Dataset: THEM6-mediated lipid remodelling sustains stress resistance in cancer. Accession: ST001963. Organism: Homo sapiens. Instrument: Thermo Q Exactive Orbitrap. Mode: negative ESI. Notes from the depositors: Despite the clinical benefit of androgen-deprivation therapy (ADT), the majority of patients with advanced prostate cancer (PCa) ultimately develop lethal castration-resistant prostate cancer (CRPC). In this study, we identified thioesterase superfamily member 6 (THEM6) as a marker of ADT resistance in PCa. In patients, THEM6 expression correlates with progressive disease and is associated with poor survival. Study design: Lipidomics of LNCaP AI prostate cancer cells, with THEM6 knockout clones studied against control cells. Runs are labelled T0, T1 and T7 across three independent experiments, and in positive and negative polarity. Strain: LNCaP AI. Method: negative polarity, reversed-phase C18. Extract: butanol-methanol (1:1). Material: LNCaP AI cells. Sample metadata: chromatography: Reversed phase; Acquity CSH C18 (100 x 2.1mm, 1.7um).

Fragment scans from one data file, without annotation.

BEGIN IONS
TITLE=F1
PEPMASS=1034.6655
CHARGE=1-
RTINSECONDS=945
85.9917 65
96.9694 82
98.9273 58
139.0362 71
605.9366 67
668.6858 100
END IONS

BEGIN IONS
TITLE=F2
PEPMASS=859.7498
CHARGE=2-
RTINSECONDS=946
176.9360 34
193.3899 12
194.9465 95
211.1989 13
222.1274 13
231.2192 14
250.1472 13
322.6663 16
536.5086 18
592.4172 20
603.4394 16
740.7290 59
838.7101 65
936.6871 100
END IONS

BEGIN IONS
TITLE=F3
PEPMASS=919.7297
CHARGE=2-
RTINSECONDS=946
137.9453 15
144.0102 16
174.5428 20
174.8508 18
176.9355 50
194.9470 54
199.5851 20
216.9287 20
523.1902 27
576.8024 100
860.6968 43
958.6666 99
1132.0741 30
END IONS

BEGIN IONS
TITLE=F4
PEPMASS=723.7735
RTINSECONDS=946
50.8991 10
56.9449 11
78.9588 25
96.9694 94
176.9362 60
194.9473 100
216.9288 21
221.2294 13
260.0869 13
265.9653 13
END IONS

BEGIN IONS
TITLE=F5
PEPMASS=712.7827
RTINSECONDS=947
96.9696 100
170.9186 11
176.9362 72
194.9465 53
216.9284 11
256.9972 10
301.0228 10
304.9136 10
END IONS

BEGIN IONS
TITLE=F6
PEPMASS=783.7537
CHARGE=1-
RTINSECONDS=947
78.9590 15
96.9700 100
131.9229 15
173.1847 13
176.9353 44
194.9474 17
198.9181 14
215.0148 15
216.9287 18
257.2753 14
309.8535 13
654.2145 14
701.0914 15
755.3398 14
END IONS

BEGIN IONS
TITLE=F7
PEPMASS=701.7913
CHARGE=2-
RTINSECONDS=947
96.9696 100
176.9364 63
194.9466 81
198.9189 10
216.9282 15
544.7578 14
602.7556 20
620.7696 36
636.8115 10
718.7496 70
729.7557 10
783.9444 11
816.7307 15
845.2646 10
END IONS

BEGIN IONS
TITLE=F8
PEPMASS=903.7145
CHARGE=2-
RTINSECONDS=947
143.2725 33
172.7075 36
176.9356 73
194.9458 50
198.9179 71
216.9293 77
267.6525 42
389.7870 53
414.3906 59
649.7597 100
658.7651 68
671.9507 56
970.5763 72
1395.0919 72
END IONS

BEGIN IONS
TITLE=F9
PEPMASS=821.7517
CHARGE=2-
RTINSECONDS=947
176.9361 98
194.9467 100
198.9176 16
708.6710 19
726.6905 22
740.7405 19
762.7071 20
806.6573 19
824.6807 28
832.8311 17
860.6953 77
940.6561 22
958.6677 68
962.0466 18
END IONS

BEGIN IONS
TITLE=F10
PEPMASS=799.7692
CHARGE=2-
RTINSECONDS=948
123.0782 9
145.6170 10
176.9360 38
194.9467 100
216.9285 15
236.7768 12
342.1074 14
368.6831 14
620.7721 19
718.7479 62
816.7241 78
1183.4783 21
END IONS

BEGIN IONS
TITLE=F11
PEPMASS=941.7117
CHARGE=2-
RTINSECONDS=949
129.3660 14
176.9364 27
194.9469 28
198.9179 21
216.9287 35
283.4151 18
290.0371 23
459.3225 25
589.7798 30
598.7880 100
811.4340 28
1222.5063 31
1485.3365 36
END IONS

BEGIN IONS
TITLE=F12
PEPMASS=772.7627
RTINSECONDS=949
96.9696 61
109.8919 8
176.9365 32
194.9466 39
216.9292 9
424.7979 41
438.8429 9
442.8055 100
460.8195 57
478.8279 70
522.7729 17
543.0875 8
558.7980 15
576.8049 15
END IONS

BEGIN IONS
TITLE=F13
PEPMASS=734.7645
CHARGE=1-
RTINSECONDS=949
70.0340 11
78.9588 20
96.9698 100
176.9357 48
194.9469 41
201.1250 11
216.9286 25
END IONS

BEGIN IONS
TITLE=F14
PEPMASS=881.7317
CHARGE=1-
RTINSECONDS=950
78.9587 29
96.9695 100
120.9975 20
126.9944 21
144.0829 19
176.2250 20
176.9364 32
194.9471 79
272.8274 22
514.5695 25
END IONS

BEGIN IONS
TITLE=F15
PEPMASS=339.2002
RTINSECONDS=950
96.9697 6
134.9425 3
204.9976 3
339.1999 100
END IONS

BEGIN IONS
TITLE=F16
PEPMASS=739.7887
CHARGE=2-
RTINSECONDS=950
116.4303 19
146.6865 15
176.9367 27
194.9465 100
320.0165 20
402.8076 16
598.7898 28
601.9528 18
696.7666 67
725.9625 18
1145.5555 19
1292.9532 18
1336.1317 17
1356.1779 19
END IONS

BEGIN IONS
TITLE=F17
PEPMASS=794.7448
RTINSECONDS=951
77.9106 13
78.9590 25
96.9698 87
176.9367 23
211.0857 15
216.9284 17
377.8561 16
424.7936 17
464.7897 18
526.7455 98
544.7542 100
562.7697 23
580.7753 60
598.7839 21
END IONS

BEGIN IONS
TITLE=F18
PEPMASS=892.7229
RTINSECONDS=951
96.9697 80
130.9087 17
163.0203 16
176.9365 24
194.9466 25
526.7447 17
544.7560 98
562.7653 19
580.7811 26
598.7913 100
599.6050 17
606.6343 19
658.0569 17
855.2655 20
END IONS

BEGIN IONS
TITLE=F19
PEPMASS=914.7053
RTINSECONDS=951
96.9697 56
115.9076 24
198.9179 34
216.9280 31
220.0527 24
566.7353 100
584.7477 94
602.7581 43
620.7712 52
646.7076 36
658.7519 28
664.7300 33
788.5740 30
905.0946 28
END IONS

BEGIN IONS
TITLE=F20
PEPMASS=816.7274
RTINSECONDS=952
78.9588 25
87.9201 23
96.9698 100
108.8951 27
216.9266 27
323.3678 36
425.8288 27
541.7582 30
566.7374 60
584.7544 46
628.7012 43
633.9186 28
655.6158 32
800.0020 34
END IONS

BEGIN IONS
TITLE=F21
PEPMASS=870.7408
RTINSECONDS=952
81.9263 17
96.9698 75
101.8666 19
176.9359 24
194.9460 41
325.9114 22
442.8076 84
460.8174 72
478.8285 100
558.7912 24
576.8047 80
END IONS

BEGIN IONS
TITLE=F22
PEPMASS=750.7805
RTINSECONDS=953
96.9698 37
176.9360 19
194.9468 23
207.8341 7
216.9287 23
318.3635 6
318.8789 7
336.8870 11
358.8627 6
402.8135 7
420.8243 42
438.8361 38
456.8472 100
543.1979 7
END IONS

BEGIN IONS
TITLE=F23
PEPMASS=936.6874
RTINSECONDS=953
77.0851 20
96.0665 22
96.9696 100
174.0374 23
217.1215 26
283.0316 31
556.1022 25
704.7251 29
773.6218 29
773.7496 26
END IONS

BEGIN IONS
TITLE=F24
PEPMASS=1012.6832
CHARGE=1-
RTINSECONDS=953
96.9696 100
142.9576 49
584.7490 81
620.7745 48
718.7420 45
END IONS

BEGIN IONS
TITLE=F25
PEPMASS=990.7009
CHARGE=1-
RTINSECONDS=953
96.9696 81
175.9632 16
194.9476 19
302.8507 20
520.3445 19
544.7591 26
580.7729 29
598.7880 100
882.2367 20
END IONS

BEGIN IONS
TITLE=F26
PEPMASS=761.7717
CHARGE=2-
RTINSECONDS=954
130.6294 9
176.9361 43
194.9466 100
216.9279 11
322.5928 9
359.8002 10
373.1351 10
428.9359 12
686.7046 17
704.7101 12
722.7180 12
740.7371 39
838.7063 55
END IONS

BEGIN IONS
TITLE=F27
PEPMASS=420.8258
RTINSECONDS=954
80.9650 100
177.8878 40
221.8366 40
300.8645 39
END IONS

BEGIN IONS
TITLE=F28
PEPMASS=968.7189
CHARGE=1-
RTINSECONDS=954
96.9694 37
97.8984 26
194.9463 100
425.2700 24
442.8039 35
460.8195 40
478.8289 35
576.8054 89
768.7729 22
870.1353 23
924.2453 27
END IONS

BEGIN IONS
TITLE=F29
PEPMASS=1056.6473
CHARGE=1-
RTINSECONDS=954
74.1322 70
76.5950 67
144.4348 78
181.2078 82
194.7159 79
211.2775 72
400.2942 75
432.6014 82
444.5970 100
622.6340 93
END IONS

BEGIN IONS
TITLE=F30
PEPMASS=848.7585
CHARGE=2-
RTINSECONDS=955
176.9356 9
194.9464 35
314.9085 7
420.8265 10
438.8364 32
456.8463 100
543.9554 8
554.8217 30
643.8282 7
681.0931 7
718.7445 37
816.7258 27
1300.0389 7
1559.0114 7
END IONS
